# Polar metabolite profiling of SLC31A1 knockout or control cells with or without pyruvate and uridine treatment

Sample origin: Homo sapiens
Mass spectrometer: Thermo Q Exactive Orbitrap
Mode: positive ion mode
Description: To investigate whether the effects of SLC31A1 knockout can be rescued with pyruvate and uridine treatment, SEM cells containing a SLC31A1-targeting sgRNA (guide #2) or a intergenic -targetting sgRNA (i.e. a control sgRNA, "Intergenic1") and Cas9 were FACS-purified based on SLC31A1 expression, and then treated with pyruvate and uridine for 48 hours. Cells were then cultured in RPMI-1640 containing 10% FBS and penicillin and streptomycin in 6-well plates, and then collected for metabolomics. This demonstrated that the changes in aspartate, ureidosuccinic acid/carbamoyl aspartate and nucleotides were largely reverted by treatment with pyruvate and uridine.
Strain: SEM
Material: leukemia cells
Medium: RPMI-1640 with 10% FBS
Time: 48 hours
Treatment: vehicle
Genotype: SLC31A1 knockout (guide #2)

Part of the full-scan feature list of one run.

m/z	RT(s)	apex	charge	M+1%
804.547	94	3.7e5	1	66
466.174	94	2.9e5	-	-
882.595	94	2.8e5	1	53
520.509	94	2.2e5	-	-
87.062	94	2.1e5	-	-
190.050	94	2.0e5	-	-
338.341	94	1.9e5	-	-
702.534	94	1.9e5	-	-
778.530	94	1.4e5	1	78
672.269	94	1.4e5	-	-
554.173	94	1.3e5	1	52
870.988	94	1.3e5	-	-
878.564	94	1.2e5	-	-
85.170	94	1.2e5	-	-
449.148	94	1.1e5	-	-
371.100	94	1.0e5	-	-
85.505	94	1.0e5	-	-
536.504	94	1.0e5	-	-
310.110	94	6.3e4	-	-
716.517	95	4.0e5	1	36
87.623	95	3.5e5	-	-
90.177	95	3.4e5	-	-
742.533	95	3.3e5	1	52
89.953	95	3.1e5	-	-
84.396	95	2.8e5	-	-
820.578	95	2.6e5	1	60
85.394	95	2.4e5	-	-
392.253	95	2.3e5	-	-
502.040	95	2.3e5	-	-
92.732	95	2.1e5	-	-
884.607	95	2.1e5	1	48
92.956	95	1.6e5	-	-
336.325	95	1.4e5	-	-
88.288	95	1.4e5	-	-
89.840	95	1.3e5	-	-
82.951	95	1.3e5	-	-
764.551	95	1.3e5	1	60
886.622	95	1.2e5	-	-
92.620	95	1.1e5	-	-
86.950	95	1.1e5	-	-
702.502	95	9.1e4	-	-
712.521	95	9.1e4	-	-
223.064	95	8.6e4	-	-
89.729	95	8.4e4	-	-
742.570	97	4.2e5	1	39
754.528	97	3.9e5	1	61
87.175	97	3.3e5	-	-
824.610	97	3.0e5	1	67
87.397	97	2.9e5	-	-
352.320	97	2.5e5	-	-
81.392	97	2.0e5	-	-
457.303	97	2.0e5	-	-
184.069	97	1.9e5	-	-
84.731	97	1.8e5	-	-
470.067	97	1.7e5	-	-
764.593	97	1.7e5	-	-
738.538	97	1.7e5	1	51
728.517	97	1.6e5	1	62
84.283	97	1.4e5	-	-
818.563	97	1.4e5	-	-
846.590	97	1.2e5	-	-
695.353	97	1.2e5	-	-
322.294	97	1.2e5	-	-
714.537	97	1.2e5	-	-
690.501	97	1.2e5	-	-
81.170	97	1.1e5	-	-
90.176	97	1.1e5	-	-
79.840	97	1.1e5	-	-
890.654	97	1.0e5	-	-
93.068	97	9.6e4	-	-
81.616	97	9.4e4	-	-
83.617	97	9.1e4	-	-
800.572	97	8.6e4	-	-
738.503	97	8.1e4	-	-
90.401	97	7.9e4	-	-
82.727	97	7.8e4	-	-
818.634	97	6.9e4	-	-
83.062	97	6.5e4	-	-
84.507	98	3.9e5	-	-
275.112	98	3.8e5	-	-
822.630	98	3.7e5	1	57
776.574	98	3.6e5	1	49
690.535	98	3.2e5	1	57
864.638	98	3.2e5	-	-
678.500	98	3.2e5	1	35
327.007	98	3.1e5	-	-
308.279	98	2.7e5	-	-
87.734	98	2.5e5	-	-
387.191	98	2.4e5	-	-
329.004	98	2.4e5	-	-
237.112	98	2.0e5	-	-
664.525	98	1.8e5	-	-
78.503	98	1.8e5	-	-
373.174	98	1.8e5	-	-
81.618	98	1.4e5	-	-
848.605	98	1.4e5	-	-
692.515	98	1.3e5	-	-
397.177	98	1.3e5	-	-
77.038	98	1.2e5	-	-
449.347	98	1.2e5	-	-
313.143	98	1.0e5	-	-
889.643	98	8.9e4	-	-
190.144	98	8.0e4	-	-
87.846	98	8.0e4	-	-
312.114	98	7.4e4	-	-
78.174	99	3.0e5	-	-
368.262	99	2.2e5	-	-
721.587	99	2.2e5	-	-
277.200	99	1.7e5	-	-
78.285	99	1.6e5	-	-
209.117	99	1.4e5	-	-
354.335	99	1.3e5	-	-
354.284	99	1.1e5	-	-
255.122	99	1.0e5	-	-
281.139	99	8.6e4	-	-
269.211	99	7.1e4	-	-
264.159	101	3.2e5	1	26
294.226	101	2.3e5	-	-
293.195	101	2.3e5	-	-
740.553	101	1.6e5	-	-
101.060	101	1.5e5	-	-
125.000	101	1.4e5	-	-
825.650	101	1.1e5	-	-
82.955	101	1.0e5	-	-
277.237	101	8.8e4	-	-
225.196	101	7.6e4	-	-
239.128	102	3.7e5	-	-
209.153	102	2.0e5	-	-
729.586	102	1.7e5	-	-
279.179	102	1.6e5	-	-
384.294	102	1.5e5	-	-
354.247	102	1.5e5	-	-
296.206	102	1.3e5	-	-
415.210	102	1.0e5	-	-
675.536	104	4.0e5	1	35
689.552	104	2.4e5	-	-
826.624	104	1.1e5	-	-
167.106	104	1.0e5	-	-
358.367	105	2.6e5	-	-
482.323	105	2.0e5	-	-
207.159	105	1.7e5	-	-
326.252	105	1.4e5	-	-
123.080	105	1.3e5	-	-
330.336	105	1.1e5	-	-
252.188	107	1.4e5	-	-
508.375	107	1.0e5	-	-
297.133	107	8.0e4	-	-
522.355	108	4.2e5	1	28
295.210	108	2.0e5	-	-
776.602	108	1.2e5	-	-
443.039	108	1.1e5	-	-
810.674	108	8.3e4	-	-
432.236	108	6.6e4	-	-
811.662	110	2.1e5	1	47
802.623	110	1.6e5	-	-
510.391	110	1.3e5	-	-
84.731	110	1.2e5	-	-
731.572	110	9.8e4	-	-
137.096	110	9.4e4	-	-
843.656	110	9.3e4	-	-
438.970	110	8.6e4	-	-
139.075	110	7.3e4	-	-
310.110	110	7.2e4	-	-
90.514	110	6.1e4	-	-
86.066	110	5.8e4	-	-
748.607	111	3.6e5	-	-
816.638	111	3.2e5	-	-
87.734	111	2.4e5	-	-
717.585	111	1.4e5	-	-
749.576	111	1.4e5	-	-
866.653	111	1.2e5	-	-
785.644	111	1.1e5	-	-
608.385	111	1.1e5	-	-
763.524	111	9.6e4	-	-
256.227	111	9.0e4	-	-
433.329	111	7.4e4	-	-
731.601	113	2.6e5	-	-
476.305	113	2.2e5	-	-
501.114	113	1.9e5	-	-
520.332	113	1.8e5	-	-
824.646	113	1.8e5	-	-
755.567	113	1.4e5	-	-
306.125	113	1.3e5	-	-
77.038	114	7.7e4	-	-
292.109	114	7.0e4	-	-
334.154	116	7.9e4	-	-
328.109	116	6.6e4	-	-
218.138	116	6.1e4	-	-
730.568	117	2.0e5	-	-
487.098	117	1.3e5	-	-
278.093	117	1.1e5	-	-
227.212	117	9.5e4	-	-
235.154	117	5.9e4	-	-
842.652	119	2.1e5	-	-
378.986	119	1.9e5	-	-
192.138	119	1.8e5	-	-
841.640	119	1.7e5	-	-
749.613	119	1.2e5	-	-
269.138	119	1.0e5	-	-
424.025	119	1.0e5	-	-
